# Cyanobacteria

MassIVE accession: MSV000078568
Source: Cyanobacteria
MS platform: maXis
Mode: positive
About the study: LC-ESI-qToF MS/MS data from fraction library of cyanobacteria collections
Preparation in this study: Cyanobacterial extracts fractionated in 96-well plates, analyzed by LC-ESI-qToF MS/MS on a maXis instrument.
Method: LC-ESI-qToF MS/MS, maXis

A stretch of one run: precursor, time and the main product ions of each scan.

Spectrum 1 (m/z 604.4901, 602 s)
604.491 100
602.469 36
601.463 35
376.319 13
251.165 9
602.404 8
313.273 5
243.941 5
562.333 4
601.350 4
410.798 4
537.449 4
143.083 4
317.194 4

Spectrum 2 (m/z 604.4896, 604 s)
604.488 100
602.471 23
376.324 22
601.459 20
461.318 6
251.160 6
462.330 6
311.221 5
430.912 5
581.198 4
600.837 4
514.685 4
289.236 4
332.815 4

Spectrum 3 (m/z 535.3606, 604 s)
461.324 100
251.162 51
462.326 36
252.163 11
463.320 7
533.355 7
262.930 6
243.134 5
85.065 5
405.250 5
463.361 5
234.153 4
264.177 4
532.868 4

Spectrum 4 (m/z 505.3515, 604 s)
505.356 100
256.295 48
461.102 45
503.802 45
461.345 40
498.247 38
483.344 36
283.246 35
489.837 34
424.152 33
388.841 32
188.107 31
329.230 31
491.446 31

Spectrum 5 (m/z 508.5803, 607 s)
508.580 100
271.142 4
298.193 4
336.255 4
306.893 3
177.111 3
424.751 3
331.194 3
451.650 3
506.715 3
226.943 3
272.126 3
221.080 3
420.382 3

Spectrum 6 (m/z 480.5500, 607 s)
480.548 100
256.317 6
341.138 5
242.290 4
354.748 4
229.278 4
477.324 4
477.390 4
375.249 4

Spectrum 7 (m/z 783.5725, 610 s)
393.296 100
413.265 56
394.299 37
414.269 13
301.138 8
226.962 5
294.944 5
779.549 5
396.313 5

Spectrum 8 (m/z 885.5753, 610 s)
495.298 100
494.566 39
413.266 34
496.302 32
495.567 16
414.269 8
497.309 7
885.588 6
453.372 6
496.573 5
171.003 5

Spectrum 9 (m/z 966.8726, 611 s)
495.299 100
494.563 73
496.304 47
495.568 28
496.572 13
430.923 8
347.750 7
925.073 7
216.925 6
273.145 6
537.150 6
308.251 6
312.332 6
566.907 6

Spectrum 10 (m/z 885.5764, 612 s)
495.301 100
494.564 52
413.268 38
496.303 33
226.951 14
495.566 13
430.914 11
414.270 10
883.564 9
497.306 8
885.564 8
362.929 8
383.284 7
395.240 7

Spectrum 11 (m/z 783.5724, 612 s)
451.376 100
393.299 46
413.262 33
452.376 22
324.108 13
414.368 13
779.555 12
472.087 11
414.295 11
552.372 10
534.418 10
334.128 10
716.328 9
282.122 9

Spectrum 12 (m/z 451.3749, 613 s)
451.376 100
413.272 12
381.308 10
449.328 8
222.198 7
383.120 5
414.271 5
409.255 5
241.056 5
277.186 5
339.354 5
389.335 5
449.293 5
327.907 4

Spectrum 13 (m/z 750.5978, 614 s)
413.264 100
414.266 31
301.139 10
346.790 9
415.269 8
747.503 8
711.383 7
416.283 7
664.403 7
626.449 6
158.967 6
748.603 6
677.441 6
399.311 5

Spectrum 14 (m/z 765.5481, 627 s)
765.549 100
589.847 12
328.144 12
367.299 12
461.162 11
162.030 11
679.872 11
718.759 10
322.201 10
199.111 10
399.294 10
363.001 9
762.560 9
504.370 9

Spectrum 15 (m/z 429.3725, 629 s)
429.373 100
226.952 52
158.965 15
427.300 9
411.363 8
228.955 8
159.117 7
227.955 6
173.131 5
243.177 4
367.829 4
294.975 4
205.129 4
157.102 4

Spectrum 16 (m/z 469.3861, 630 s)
469.385 100
466.533 37
467.536 33
172.115 3
333.847 3
425.465 3
208.199 3
431.219 3
451.344 3
466.840 3
466.805 3
448.492 2
467.298 2
467.789 2

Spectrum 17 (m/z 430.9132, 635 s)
226.952 100
429.374 23
158.965 12
227.958 11
184.888 9
428.307 7
352.802 6
362.928 6
236.052 6
368.735 6
145.050 6
362.240 6
345.224 6
74.096 6

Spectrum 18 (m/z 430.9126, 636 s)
226.952 100
158.968 28
429.372 19
182.970 12
428.744 12
147.138 10
151.097 9
362.924 9
391.302 8
384.177 8
267.273 8
429.325 8
361.331 7
227.951 7

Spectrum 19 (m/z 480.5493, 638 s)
480.550 100
182.897 5
413.291 5
284.141 5
442.158 5
240.269 4
397.293 4
375.318 4
259.899 4
284.803 4
439.129 4
172.976 4
274.151 4
136.088 4

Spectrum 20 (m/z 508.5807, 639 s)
508.582 100
414.783 3
273.140 3
110.038 2
256.299 2
441.292 2
231.008 2
226.942 2
255.289 2
337.914 2
177.116 2
413.266 2
158.966 2
505.806 2

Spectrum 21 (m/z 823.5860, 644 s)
823.588 100
820.601 11
273.148 9
348.329 8
158.963 8
227.957 7
592.543 7
256.215 7
527.264 7
218.096 7
821.572 7
208.202 7
443.348 7
554.891 7

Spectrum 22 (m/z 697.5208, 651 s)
697.522 100
430.913 23
226.949 17
695.501 16
694.492 15
369.079 10
341.127 10
693.481 10
566.891 10
312.328 9
152.989 9
163.005 9
622.917 8
663.455 8

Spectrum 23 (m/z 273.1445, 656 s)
273.143 100
237.190 13
133.084 7
231.817 7
228.884 7
184.902 6
191.185 6

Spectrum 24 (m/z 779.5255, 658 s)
779.524 100
226.950 17
761.525 14
777.546 12
691.436 11
539.320 10
692.450 9
430.917 9
386.149 9
343.099 8
467.300 8
642.377 7
639.401 7
553.344 7

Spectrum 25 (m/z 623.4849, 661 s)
623.483 100
621.506 18
620.921 17
456.327 17
451.302 14
340.360 13
311.302 13
621.380 13
273.135 12
620.529 12
420.894 11
437.286 11
453.327 11
224.237 11

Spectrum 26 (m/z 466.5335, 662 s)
466.533 100
226.950 11
464.514 10
158.963 7
281.170 6
245.099 5
373.739 5
463.437 5
184.888 5
239.147 5
423.333 5
453.272 5
242.285 5
352.801 5

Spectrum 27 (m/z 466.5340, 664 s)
466.532 100
463.430 11
463.173 9
242.300 9
425.182 9
463.786 8
401.174 7
158.962 7
226.945 7
243.941 7
262.846 7
442.146 6
266.274 6
464.330 6

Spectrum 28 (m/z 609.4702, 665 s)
609.470 100
607.501 3
273.142 2
606.514 2
471.368 2
603.408 2
430.912 2
184.887 2
607.424 2
510.846 2
607.672 2
567.391 2
578.385 2
226.954 2

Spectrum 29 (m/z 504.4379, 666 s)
504.443 100
374.300 25
184.890 14
333.300 14
388.853 12
501.353 10
320.871 9
492.564 9
435.059 9
502.285 9
256.304 8
316.231 8
351.315 8
414.794 8

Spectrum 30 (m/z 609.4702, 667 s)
609.471 100
607.498 8
130.157 3
606.873 3
362.912 3
273.143 2
423.363 2
606.449 2
336.931 2
236.110 2
607.665 2
161.056 2
349.415 2
606.672 2

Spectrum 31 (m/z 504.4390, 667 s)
504.437 100
362.299 37
374.304 31
332.292 28
502.368 28
486.427 26
501.337 25
388.856 24
191.185 19
159.965 18
320.862 18
290.221 17
262.218 16
284.333 16

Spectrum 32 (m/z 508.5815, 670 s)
508.582 100
474.464 3
441.297 3
265.810 3
453.806 3
256.275 3
421.084 3
489.464 3
471.107 3
306.900 3
270.315 3
284.339 3
345.927 3
434.894 3

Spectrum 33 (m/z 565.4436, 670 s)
565.444 100
226.951 23
430.915 12
158.964 12
362.924 11
294.940 5
227.961 3
562.866 3
562.373 3
149.851 3
563.429 3
282.319 3
563.377 2
498.812 2

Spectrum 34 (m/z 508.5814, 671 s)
508.580 100
453.789 4
506.530 4
506.580 4
270.312 3
414.417 3
116.106 3
444.308 3
506.832 3
315.209 3
199.226 3
256.300 3
441.311 3
506.351 3

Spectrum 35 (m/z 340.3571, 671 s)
340.358 100
273.144 27
153.134 6
274.146 6
109.074 5
182.187 5
338.347 5
338.211 4
102.091 4
111.078 4

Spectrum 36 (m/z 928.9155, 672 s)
494.565 100
495.566 38
226.953 23
496.566 17
508.586 12
499.251 10
800.560 9
925.545 8
521.254 7
293.306 7
926.538 7
517.244 6
587.243 6
481.509 6

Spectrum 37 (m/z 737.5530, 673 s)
737.554 100
430.918 43
226.951 34
301.124 30
719.552 24
567.423 23
735.481 23
362.929 18
213.074 15
197.078 13
496.556 13
241.106 12
495.566 12
511.364 12

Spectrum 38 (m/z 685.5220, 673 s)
685.521 100
226.949 16
320.863 13
683.518 11
494.570 11
549.476 10
682.452 10
436.260 9
383.814 9
550.484 9
618.722 9
158.968 8
513.390 8
618.979 8

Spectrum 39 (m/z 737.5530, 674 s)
737.555 100
430.913 25
213.075 23
301.125 23
649.462 23
735.485 16
494.565 14
226.952 14
719.542 13
720.547 11
495.567 10
525.376 10
650.469 9
600.419 9

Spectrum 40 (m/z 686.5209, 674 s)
686.521 100
684.528 28
226.946 26
485.362 17
227.147 16
618.519 15
249.157 14
438.512 14
579.348 14
428.159 14
333.302 13
513.377 13
583.484 13
619.341 13

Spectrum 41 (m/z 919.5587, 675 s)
226.948 100
919.549 82
507.271 63
651.889 51
494.566 47
563.262 46
294.937 43
378.893 42
403.310 39
917.596 39
515.774 38
650.573 38
864.492 37
262.059 36

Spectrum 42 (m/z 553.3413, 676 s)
497.280 100
498.286 29
441.213 17
551.496 7
551.424 7
499.284 7
550.604 5
442.221 5
550.481 5
226.953 4
551.625 4

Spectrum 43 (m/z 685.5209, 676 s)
685.519 100
226.950 21
683.501 14
683.586 11
503.074 9
136.056 8
251.162 8
478.865 8
487.396 8
255.232 7
339.291 7
620.401 7
447.140 7
546.452 7

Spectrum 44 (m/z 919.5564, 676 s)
578.293 100
901.532 92
919.566 84
226.950 77
495.558 74
670.723 68
563.266 63
677.964 63
347.216 61
309.251 55
522.630 55
869.524 54
591.242 52
719.857 51

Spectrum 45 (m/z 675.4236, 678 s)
675.422 100
673.544 10
620.510 10
138.132 10
419.182 9
424.318 8
488.389 8
671.579 8
383.326 8
294.931 7
673.127 7
325.238 7
672.420 7
345.183 7

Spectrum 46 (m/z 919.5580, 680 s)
919.552 100
226.952 33
578.283 23
506.265 23
494.569 22
362.931 20
537.244 18
622.280 15
623.280 14
651.315 13
520.200 12
605.273 12
564.275 12
137.107 11

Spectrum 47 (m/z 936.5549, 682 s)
226.949 100
430.912 84
494.563 68
634.873 60
770.846 53
320.863 43
589.247 38
702.865 37
660.797 35
547.234 34
443.322 33
362.876 30
816.529 30
571.260 30

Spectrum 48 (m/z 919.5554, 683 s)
919.552 100
226.951 22
564.272 16
534.257 12
535.250 12
476.260 11
506.268 10
562.264 9
563.272 9
605.285 9
477.266 8
362.921 8
828.756 7
623.262 7

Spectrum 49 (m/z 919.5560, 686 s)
919.558 100
226.951 25
522.596 20
531.235 17
652.278 17
578.286 15
476.257 14
564.288 14
563.939 13
362.921 13
519.284 11
903.553 11
430.915 11
438.692 11

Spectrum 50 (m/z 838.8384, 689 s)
226.951 100
566.888 40
634.882 26
430.916 26
362.926 25
702.864 20
200.950 13
770.838 12
158.963 12
494.572 11
294.935 10
498.916 10
420.318 9
228.951 8

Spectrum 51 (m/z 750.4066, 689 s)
709.383 100
710.385 63
711.382 53
712.380 31
746.841 23
747.852 22
273.143 18
494.569 17
226.949 17
158.965 17
713.382 17
430.902 12
747.571 12
362.926 12

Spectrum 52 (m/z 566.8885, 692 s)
362.927 100
226.950 89
430.914 57
564.470 33
563.467 23
294.939 22
158.963 16
364.932 11
521.576 11
530.526 11
563.437 11
425.264 10
441.899 10
497.275 9

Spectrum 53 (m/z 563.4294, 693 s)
563.425 100
362.927 65
226.951 33
430.914 30
158.966 18
561.453 17
497.292 14
560.415 13
389.378 9
523.414 9
494.553 8
251.166 8
90.982 7
477.381 7

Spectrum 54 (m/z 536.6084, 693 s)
536.612 100
534.367 12
313.272 12
95.084 10
332.855 9
533.477 9
251.156 9
133.087 8
492.555 8
200.949 8
470.358 8
471.349 8
533.360 8
270.316 7

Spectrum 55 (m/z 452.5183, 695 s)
452.519 100
228.267 8
182.959 7
296.923 7
215.882 7
371.157 7
432.928 7
357.851 6
413.259 6

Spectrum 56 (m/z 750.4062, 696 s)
709.381 100
710.384 52
711.381 43
712.382 22
694.356 4
693.348 4

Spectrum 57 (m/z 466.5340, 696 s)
466.535 100
226.950 11
158.989 11
271.316 10
242.250 9
354.976 8
463.406 8
185.029 7
399.199 7
464.510 6
464.410 5

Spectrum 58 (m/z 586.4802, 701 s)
586.479 100
251.164 22
583.482 13
107.969 8
158.966 8
265.249 8
305.305 8
338.966 8
249.915 7
311.935 7
420.901 7
537.547 7
584.384 7
146.116 7

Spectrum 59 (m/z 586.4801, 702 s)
586.480 100
584.497 6
366.902 6
233.247 5
345.201 5
352.898 5
517.475 5
543.437 5
584.372 5
252.878 5
545.104 5
549.448 5
583.501 5
584.563 5

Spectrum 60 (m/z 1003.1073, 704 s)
494.565 100
495.570 39
226.951 25
362.924 24
566.884 15
999.723 14
363.934 11
294.934 11
430.918 10
498.900 10
796.789 8
522.598 8
694.817 8
567.907 8
